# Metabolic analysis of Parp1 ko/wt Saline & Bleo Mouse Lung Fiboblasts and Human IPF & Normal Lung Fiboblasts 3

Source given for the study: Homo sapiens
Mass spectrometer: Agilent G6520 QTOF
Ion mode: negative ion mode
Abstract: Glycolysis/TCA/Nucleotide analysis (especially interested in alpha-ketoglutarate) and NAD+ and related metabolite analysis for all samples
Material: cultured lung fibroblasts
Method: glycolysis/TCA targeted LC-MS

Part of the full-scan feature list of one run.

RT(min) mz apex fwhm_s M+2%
19.99 959.986 1.8e3 16 -
19.99 174.957 1.4e3 17 -
19.99 403.996 1.2e3 21 -
19.99 176.982 8.5e2 7 -
19.99 294.991 7.3e2 21 -
20.00 270.931 6.4e2 13 -
20.02 424.976 7.5e2 16 -
20.02 208.070 7.3e2 50 -
20.04 285.099 8.2e2 16 -
20.04 537.911 7.8e2 23 -
20.04 483.976 6.8e2 6 -
20.04 270.881 6.2e2 6 -
20.05 130.086 6.8e2 25 -
20.05 796.016 6.2e2 17 -
20.07 633.025 1.4e3 10 -
20.07 715.032 1.3e3 7 -
20.07 201.038 1.2e3 10 -
20.07 603.957 9.7e2 14 -
20.07 1046.011 9.5e2 7 -
20.07 882.996 9.5e2 5 -
20.07 725.531 7.9e2 7 -
20.07 994.031 6.8e2 15 -
20.07 1174.214 6.3e2 11 -
20.07 962.997 6.3e2 8 -
20.07 303.229 6.2e2 9 -
20.09 223.019 1.9e3 6 -
20.09 345.015 1.7e3 12 -
20.09 1080.013 1.7e3 5 -
20.09 961.014 1.4e3 11 -
20.09 989.015 1.4e3 7 -
20.09 1092.135 1.3e3 7 -
20.09 1090.037 1.2e3 16 -
20.09 134.891 1.1e3 7 -
20.09 171.138 1.1e3 21 -
20.09 1010.020 1.0e3 12 -
20.09 909.997 9.8e2 8 -
20.09 797.030 9.5e2 10 -
20.09 1008.005 9.2e2 8 -
20.09 887.987 9.2e2 16 -
20.09 673.025 8.6e2 7 -
